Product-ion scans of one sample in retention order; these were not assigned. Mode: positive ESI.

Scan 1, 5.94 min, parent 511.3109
# main peaks, >20%
98.988, 109.105, 139.086, 150.951, 228.998, 233.137, 253.106, 285.078, 336.892, 359.930, 386.249, 408.859, 508.548, 509.546

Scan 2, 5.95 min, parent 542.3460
# main peaks, >20%
104.107, 124.998, 182.995, 184.073, 278.158, 341.004, 360.259, 484.145
# other peaks, <20%
61.900, 258.105, 372.868, 480.500, 485.824, 540.300

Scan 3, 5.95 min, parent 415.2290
# main peaks, >20%
119.086, 133.062, 135.071, 200.106, 233.894, 268.961, 301.130, 320.853, 324.866, 327.328, 341.022, 357.168, 363.272, 398.164

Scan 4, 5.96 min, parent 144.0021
# main peaks, >20%
103.953, 121.966, 133.979

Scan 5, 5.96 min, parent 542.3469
# main peaks, >20%
184.073
# other peaks, <20%
104.108, 135.081, 138.173, 153.093, 162.795, 166.059, 262.182, 301.147, 369.788, 384.987, 425.958, 430.773, 459.223

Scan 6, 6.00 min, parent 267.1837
# main peaks, >20%
98.966, 98.984, 105.069, 109.099, 113.097, 117.927, 131.006, 136.059, 157.101, 164.979, 195.067, 212.137, 230.942, 261.091

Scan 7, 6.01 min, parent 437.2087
# main peaks, >20%
120.009, 121.087, 127.967, 152.044, 225.076, 240.997, 249.067, 252.110, 272.863, 293.195, 310.963, 325.118, 335.164, 395.240

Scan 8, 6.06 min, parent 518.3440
# main peaks, >20%
104.104, 125.001, 126.013, 136.926, 184.042, 184.071, 192.900, 194.051, 395.485, 441.426
# other peaks, <20%
114.925, 342.852, 396.978, 442.497

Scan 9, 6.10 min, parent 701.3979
# main peaks, >20%
437.193, 438.193
# other peaks, <20%
119.097, 122.109, 159.111, 161.098, 163.070, 237.101, 273.132, 370.175, 372.246, 380.276, 390.981, 402.210

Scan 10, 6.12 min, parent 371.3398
# main peaks, >20%
97.104, 109.063, 123.079, 131.013, 161.030, 186.132, 207.012, 211.206, 268.262, 269.268, 281.899, 305.011, 325.160, 338.890

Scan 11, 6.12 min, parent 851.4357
# main peaks, >20%
252.122, 267.120, 437.199, 453.145, 487.317, 522.814, 587.175, 658.607, 704.202, 708.137, 749.223, 790.013, 808.995, 820.671

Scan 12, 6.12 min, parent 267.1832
# main peaks, >20%
98.983, 121.100, 130.160, 150.101, 156.977, 157.049, 158.108, 185.126, 191.933, 219.084, 225.001, 231.008, 232.144, 237.101

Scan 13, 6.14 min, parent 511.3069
# main peaks, >20%
97.062, 124.099, 207.098, 268.126, 275.146, 291.150, 348.086, 360.350, 372.864, 409.327, 440.494, 508.552, 509.322, 509.545

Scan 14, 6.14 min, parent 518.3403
# main peaks, >20%
184.072, 347.670, 462.749
# other peaks, <20%
99.043, 105.107, 195.131, 263.225, 277.117, 319.080, 337.298, 375.159, 403.053, 507.012, 507.053

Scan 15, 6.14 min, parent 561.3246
# main peaks, >20%
167.071, 195.092, 249.104, 263.118, 271.077, 277.087, 289.157, 305.164, 330.881, 359.255, 410.358, 456.804, 484.190, 505.231

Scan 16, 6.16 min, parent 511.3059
# main peaks, >20%
137.099, 177.086, 180.174, 207.063, 219.176, 222.079, 251.103, 308.717, 335.160, 341.177, 379.016, 394.801, 508.544, 509.550

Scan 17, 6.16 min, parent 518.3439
# main peaks, >20%
104.106, 171.025, 184.074, 210.128, 245.223, 246.151, 252.138, 293.171, 335.255, 359.161, 393.003, 405.214, 498.475, 500.326

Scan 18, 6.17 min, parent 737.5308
# main peaks, >20%
119.887, 248.941, 321.046, 450.015, 468.824, 483.223, 522.847, 563.276, 604.016, 624.924, 629.650, 652.371, 669.651, 720.682

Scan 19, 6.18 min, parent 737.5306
# main peaks, >20%
225.115, 266.019, 277.144, 438.254, 449.247, 456.847, 474.230, 524.778, 537.922, 579.278, 628.262, 637.551, 646.715, 735.321

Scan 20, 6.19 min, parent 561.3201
# main peaks, >20%
146.978, 167.066, 173.101, 324.856, 330.140, 347.151, 370.440, 381.248, 425.190, 445.942, 472.840, 476.830, 505.223, 541.293

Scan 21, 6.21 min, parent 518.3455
# main peaks, >20%
104.109, 184.073, 226.131, 251.131
# other peaks, <20%
124.996, 151.146, 156.152, 159.116, 231.102, 263.241, 307.082, 354.105, 422.964, 500.302

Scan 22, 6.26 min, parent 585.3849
# main peaks, >20%
131.163, 198.975, 223.088, 235.196, 332.250, 353.270, 423.307, 424.318, 443.993, 451.942, 461.799, 511.233, 526.927, 550.915

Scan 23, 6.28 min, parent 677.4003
# main peaks, >20%
161.133, 175.146, 176.151, 221.192, 245.226, 259.155, 263.231, 291.193, 337.272, 338.277, 347.176, 579.281, 593.504, 633.319

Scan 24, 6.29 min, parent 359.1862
# main peaks, >20%
109.099, 124.121, 156.037, 177.045, 201.005, 206.119, 233.906, 238.030, 268.869, 278.144, 299.157, 325.397, 327.122, 357.265

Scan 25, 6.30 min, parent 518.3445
# main peaks, >20%
104.106, 125.000, 184.072
# other peaks, <20%
95.087, 105.107, 107.088, 145.098, 146.986, 159.076, 216.986, 243.214, 258.111, 259.056, 323.182

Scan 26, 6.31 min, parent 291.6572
# main peaks, >20%
113.100, 160.128, 163.057, 180.957, 184.073, 192.190, 205.020, 210.081, 217.990, 227.233, 249.085, 272.997, 284.337, 289.204

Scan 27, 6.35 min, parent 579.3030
# main peaks, >20%
99.097, 116.106, 151.002, 248.999, 263.170, 290.973, 305.181, 309.164, 343.028, 353.264, 354.268, 519.238, 529.378, 561.268

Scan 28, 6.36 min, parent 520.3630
# main peaks, >20%
66.089, 104.108, 129.056, 184.074, 245.227, 387.964
# other peaks, <20%
101.020, 171.114, 215.093, 294.122, 333.936, 343.183, 353.087, 502.325

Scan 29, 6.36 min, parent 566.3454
# main peaks, >20%
104.107, 121.104, 137.089, 184.072, 252.195, 285.115, 301.139, 301.162, 310.180, 351.152, 357.134, 507.248, 519.220, 520.323

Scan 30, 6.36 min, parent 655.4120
# main peaks, >20%
239.236, 301.140, 313.273, 314.271, 488.183
# other peaks, <20%
123.114, 137.131, 145.050, 153.086, 164.062, 253.077, 263.886, 376.976, 393.231

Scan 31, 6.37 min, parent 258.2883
# main peaks, >20%
171.105, 172.108, 234.949, 256.205
# other peaks, <20%
100.994, 137.026, 142.015, 147.008, 158.933, 164.974, 170.108, 177.953, 194.912, 199.119

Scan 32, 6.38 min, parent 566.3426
# main peaks, >20%
149.013, 184.078, 282.190, 293.065, 302.150, 307.997, 347.211, 383.251, 412.902, 448.201, 449.935, 507.245, 508.253, 512.306

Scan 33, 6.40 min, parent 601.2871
# main peaks, >20%
162.097, 185.134, 233.176, 270.056, 278.145, 318.928, 335.112, 371.118, 377.267, 378.280, 414.509, 494.351, 573.143, 599.304

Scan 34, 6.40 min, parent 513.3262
# main peaks, >20%
117.955, 121.104, 213.153, 232.026, 235.159, 267.201, 278.148, 313.925, 326.903, 337.105, 343.117, 349.153, 376.038, 456.523

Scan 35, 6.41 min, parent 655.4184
# main peaks, >20%
239.237, 313.277, 314.274, 328.947, 369.394, 392.309, 462.355, 484.948
# other peaks, <20%
113.072, 137.138, 163.059, 263.008, 555.212, 594.767

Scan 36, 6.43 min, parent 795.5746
# main peaks, >20%
133.980, 184.066, 355.219, 386.903, 395.224, 528.711, 568.778, 572.210, 572.320, 581.139, 592.454, 640.408, 713.114, 714.976

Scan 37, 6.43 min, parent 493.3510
# main peaks, >20%
109.112, 121.100, 137.129, 184.075, 207.043, 237.059, 274.915, 298.934, 307.735, 313.273, 390.950, 393.173, 394.852, 491.307

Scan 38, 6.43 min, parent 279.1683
# main peaks, >20%
134.945, 135.035, 141.021, 149.020, 150.026, 173.096, 224.056, 224.123, 227.051, 230.931, 236.872, 236.997, 239.153, 259.973

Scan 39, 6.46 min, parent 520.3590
# main peaks, >20%
104.106, 184.075, 236.151, 265.258, 273.953
# other peaks, <20%
149.135, 185.076, 222.147, 248.172, 304.056, 337.273, 372.700, 405.002, 457.827

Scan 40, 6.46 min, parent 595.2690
# main peaks, >20%
95.088, 104.105, 166.979, 176.999, 259.136, 270.092, 293.062, 298.092, 301.117, 307.170, 338.287, 347.215, 389.854, 533.282

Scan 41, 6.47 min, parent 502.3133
# main peaks, >20%
53.911, 109.103, 121.095, 133.101, 169.105, 195.006, 203.178, 205.061, 273.116, 302.136, 348.172, 361.275, 366.916, 462.377

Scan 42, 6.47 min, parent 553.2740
# main peaks, >20%
116.110, 156.050, 176.989, 195.002, 196.005, 196.076, 239.237, 289.155, 313.269, 343.184, 360.267, 479.219, 483.245, 535.156

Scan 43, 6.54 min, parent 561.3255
# main peaks, >20%
109.066, 157.101, 215.152, 289.156, 290.132, 292.221, 293.048, 308.917, 311.071, 347.159, 390.415, 482.387, 504.707, 533.932

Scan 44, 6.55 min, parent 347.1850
# main peaks, >20%
105.069, 125.021, 147.031, 149.011, 156.035, 158.999, 191.035, 266.143, 287.197, 289.148, 293.055, 294.047, 311.061, 345.202

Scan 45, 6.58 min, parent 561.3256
# main peaks, >20%
165.087, 177.028, 203.917, 240.244, 242.286, 245.848, 257.246, 289.155, 293.055, 293.171, 304.115, 331.240, 398.869, 476.226

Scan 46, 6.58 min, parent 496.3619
# main peaks, >20%
184.072, 236.149, 480.371
# other peaks, <20%
125.001, 165.137, 195.120, 237.155, 313.288, 341.873, 349.187, 360.328, 394.160, 395.319, 481.381

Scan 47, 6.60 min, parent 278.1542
# main peaks, >20%
118.025, 130.999, 139.999, 147.027, 149.021, 156.165, 178.115, 193.159, 194.912, 198.931, 217.053, 218.060, 223.097, 234.955

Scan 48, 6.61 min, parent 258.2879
# main peaks, >20%
171.104, 172.112, 173.113, 184.114, 256.206
# other peaks, <20%
127.074, 128.061, 138.955, 144.019, 152.938, 194.870, 216.936, 223.035, 234.935

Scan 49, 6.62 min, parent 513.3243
# main peaks, >20%
121.073, 150.951, 165.160, 174.989, 210.079, 230.991, 240.099, 301.103, 342.191, 403.953, 429.341, 475.318, 485.189, 505.149

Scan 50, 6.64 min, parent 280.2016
# main peaks, >20%
93.017, 119.085, 125.059, 141.054, 147.086, 149.023, 152.110, 154.945, 158.993, 195.088, 224.128, 225.127, 254.953, 280.200

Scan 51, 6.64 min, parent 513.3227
# main peaks, >20%
109.093, 113.057, 138.065, 155.147, 199.046, 204.981, 257.093, 264.984, 290.142, 349.150, 366.200, 366.276, 420.786, 493.768

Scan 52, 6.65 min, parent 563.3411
# main peaks, >20%
152.152, 205.029, 225.073, 243.041, 282.980, 336.824, 354.878, 357.146, 389.335, 391.037, 402.231, 445.904, 542.275, 561.322

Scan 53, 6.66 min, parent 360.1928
# main peaks, >20%
121.099, 123.006, 148.036, 153.044, 218.893, 219.050, 221.128, 228.056, 237.062, 279.152, 293.056, 311.068, 343.150, 351.175

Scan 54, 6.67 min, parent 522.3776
# main peaks, >20%
104.106, 184.073, 522.374
# other peaks, <20%
55.898, 186.075, 236.149, 237.157, 265.247, 323.318, 339.300, 340.294, 433.286, 493.272, 504.366

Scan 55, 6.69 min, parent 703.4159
# main peaks, >20%
133.989, 134.998, 185.115, 307.125, 327.141, 360.173, 367.168, 392.301, 408.876, 423.223, 435.230, 540.793, 610.652, 630.194

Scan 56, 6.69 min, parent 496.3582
# main peaks, >20%
184.073, 236.148, 480.363
# other peaks, <20%
104.107, 125.019, 160.039, 217.194, 257.262, 273.106, 313.272, 319.191, 478.327, 480.402, 487.586

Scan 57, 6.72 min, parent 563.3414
# main peaks, >20%
119.058, 123.041, 171.010, 199.150, 235.135, 239.236, 319.223, 331.167, 339.284, 381.065, 404.225, 415.807, 444.979, 457.524

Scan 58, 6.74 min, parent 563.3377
# main peaks, >20%
101.060, 123.046, 225.045, 253.106, 266.235, 270.209, 309.220, 357.148, 431.194, 471.157, 494.456, 547.100, 561.311, 561.348

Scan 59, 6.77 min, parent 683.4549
# main peaks, >20%
118.098, 271.113, 300.892, 311.135, 334.934, 371.179, 407.177, 412.264, 467.755, 470.773, 595.243, 622.240, 629.690, 681.368

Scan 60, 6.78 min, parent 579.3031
# main peaks, >20%
353.267, 354.270
# other peaks, <20%
98.071, 176.983, 230.992, 249.003, 303.189, 325.046, 341.041, 395.275, 451.507, 481.322, 531.324, 577.345

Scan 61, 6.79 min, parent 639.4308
# main peaks, >20%
165.053, 182.049, 259.085, 264.968, 282.993, 338.082, 387.315, 535.224, 559.231, 595.250, 596.252, 597.253, 601.251, 616.302

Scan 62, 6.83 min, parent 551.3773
# main peaks, >20%
117.962, 163.145, 213.121, 233.115, 235.168, 236.146, 237.144, 305.219, 391.099, 429.270, 482.246, 493.274, 498.256, 549.306

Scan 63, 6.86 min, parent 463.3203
# main peaks, >20%
90.982, 127.996, 144.107, 157.081, 158.055, 201.072, 218.060, 243.118, 310.692, 361.877, 362.889, 401.152, 403.172, 461.237

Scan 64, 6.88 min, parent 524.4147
# main peaks, >20%
104.108, 117.088, 144.098, 168.991, 225.108, 236.150, 240.954, 270.320, 288.997, 327.263, 375.181, 402.825, 439.037, 506.374

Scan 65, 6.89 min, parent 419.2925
# main peaks, >20%
111.077, 133.980, 160.041, 171.060, 183.081, 197.004, 221.051, 249.113, 306.211, 309.203, 320.903, 322.147, 337.108, 405.185

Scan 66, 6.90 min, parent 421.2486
# main peaks, >20%
419.277
# other peaks, <20%
113.017, 123.077, 146.985, 148.120, 229.119, 249.114, 280.901, 316.955, 350.892, 356.218, 362.246, 373.069, 375.236

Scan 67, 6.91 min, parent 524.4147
# main peaks, >20%
236.150
# other peaks, <20%
84.975, 131.050, 144.106, 184.074, 200.129, 202.923, 218.087, 237.139, 277.107, 323.172, 357.906, 407.879, 506.383

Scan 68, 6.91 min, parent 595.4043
# main peaks, >20%
104.106, 213.017, 279.199, 293.178, 311.037, 325.173, 336.101, 384.066, 455.126, 530.864, 535.284, 581.297, 592.343, 593.404

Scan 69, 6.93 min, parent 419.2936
# main peaks, >20%
109.097, 110.099, 216.965, 221.053, 261.168, 273.145, 293.132, 313.209, 334.161, 338.853, 356.855, 370.355, 374.249, 417.246

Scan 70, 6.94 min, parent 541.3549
# main peaks, >20%
209.075, 233.115, 265.132, 286.320, 289.264, 318.664, 321.270, 323.133, 335.245, 404.969, 414.035, 458.797, 479.266, 539.362

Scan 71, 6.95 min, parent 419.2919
# main peaks, >20%
156.080, 162.049, 181.086, 191.002, 191.024, 228.188, 251.961, 266.953, 301.164, 308.863, 325.831, 329.853, 359.658, 417.222

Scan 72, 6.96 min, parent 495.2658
# main peaks, >20%
123.117, 134.982, 137.136, 210.130, 225.194, 239.240, 264.006, 350.884, 365.157, 393.302, 419.170, 421.287, 439.658, 493.346

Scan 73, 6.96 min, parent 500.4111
# main peaks, >20%
144.099, 236.147, 482.385
# other peaks, <20%
134.106, 164.912, 165.083, 197.082, 211.095, 236.191, 299.898, 306.848, 353.828, 428.026, 491.438

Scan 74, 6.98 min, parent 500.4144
# main peaks, >20%
91.052, 113.000, 236.147, 438.406, 483.386
# other peaks, <20%
110.101, 113.070, 144.101, 206.085, 286.995, 313.291, 369.230, 388.840, 452.231

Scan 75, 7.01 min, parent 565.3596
# main peaks, >20%
169.976, 270.314, 291.220, 293.171, 294.143, 295.182, 312.351, 332.378, 349.172, 377.255, 469.281, 515.324, 523.817, 563.427

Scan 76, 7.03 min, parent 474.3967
# main peaks, >20%
129.074, 133.101, 149.144, 161.143, 167.004, 173.127, 203.174, 204.197, 236.150, 237.156, 315.146, 393.263, 429.250, 474.390

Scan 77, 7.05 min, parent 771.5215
# main peaks, >20%
107.969, 135.048, 231.123, 270.327, 392.308, 416.221, 436.334, 446.285, 491.284, 548.833, 625.774, 651.323, 670.603, 685.248

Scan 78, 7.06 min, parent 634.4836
# main peaks, >20%
117.049, 159.121, 253.195, 292.247, 305.216, 335.214, 336.129, 351.205, 376.254, 393.227, 498.754, 539.307, 570.492, 581.099

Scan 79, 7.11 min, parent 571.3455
# main peaks, >20%
116.997, 182.091, 289.884, 291.225, 293.167, 294.179, 301.137, 302.144, 303.133, 313.131, 440.915
# other peaks, <20%
302.042, 412.857, 423.865

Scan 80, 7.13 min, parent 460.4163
# main peaks, >20%
104.106, 125.099, 127.032, 144.100, 235.126, 250.942, 253.075, 289.827, 316.809, 361.000, 391.131, 396.193, 430.963, 440.260

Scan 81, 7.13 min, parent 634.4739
# main peaks, >20%
109.105, 133.089, 211.124, 240.972, 252.081, 270.291, 270.314, 279.039, 347.218, 353.226, 358.373, 359.225, 405.294, 517.227

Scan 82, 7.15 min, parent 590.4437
# main peaks, >20%
121.060, 133.084, 137.052, 175.094, 177.115, 239.122, 291.227, 309.200, 339.195, 339.418, 385.953, 484.826, 535.810, 585.369

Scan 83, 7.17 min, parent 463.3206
# main peaks, >20%
105.050, 127.043, 157.016, 163.110, 199.094, 316.320, 319.244, 347.202, 362.737, 413.727, 443.493, 460.392, 461.400, 461.465

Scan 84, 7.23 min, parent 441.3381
# main peaks, >20%
95.082, 121.098, 149.098, 151.012, 177.012, 178.128, 185.099, 194.085, 247.207, 247.229, 314.885, 331.222, 355.230, 369.169

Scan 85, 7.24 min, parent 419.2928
# main peaks, >20%
58.023, 123.119, 127.045, 137.068, 155.082, 215.061, 282.845, 293.132, 319.177, 333.159, 359.399, 376.220, 382.189, 417.227

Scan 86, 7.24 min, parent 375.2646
# main peaks, >20%
94.984, 131.081, 137.101, 139.073, 157.064, 159.116, 180.113, 210.138, 243.001, 249.113, 255.045, 325.171, 331.012, 357.033

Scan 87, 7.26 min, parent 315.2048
# main peaks, >20%
136.931, 150.946, 162.065, 167.010, 174.892, 185.845, 186.124, 203.057, 211.024, 224.894, 232.145, 258.906, 280.211, 291.895

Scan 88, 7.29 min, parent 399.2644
# main peaks, >20%
68.898, 121.063, 133.076, 133.102, 135.079, 140.117, 155.103, 179.105, 271.127, 302.224, 311.340, 312.102, 329.057, 389.135

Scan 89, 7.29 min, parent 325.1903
# main peaks, >20%
119.087, 133.060, 137.092, 149.977, 165.092, 166.065, 181.097, 186.220, 195.071, 203.142, 233.047, 253.104, 263.125, 280.971

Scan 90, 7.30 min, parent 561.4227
# main peaks, >20%
291.226, 293.172
# other peaks, <20%
119.085, 232.075, 287.201, 287.316, 289.155, 294.178, 317.175, 335.190, 350.822, 387.223, 425.294, 559.370

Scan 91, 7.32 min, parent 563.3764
# main peaks, >20%
293.171, 294.172
# other peaks, <20%
93.083, 133.081, 158.966, 181.050, 220.965, 227.090, 259.290, 277.144, 291.224, 296.219, 561.375, 563.373

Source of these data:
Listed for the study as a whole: Acropora, Porites
Instrument: maXis
Study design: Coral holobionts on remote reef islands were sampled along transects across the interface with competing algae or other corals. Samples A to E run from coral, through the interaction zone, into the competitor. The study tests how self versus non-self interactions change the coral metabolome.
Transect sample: E
Material: coral or algae tissue disc
Method: maXis qTOF positive mode
Setting: Flint island
Extract: 70% methanol
Dataset: Southern Line Islands Coral Interactions metabolome
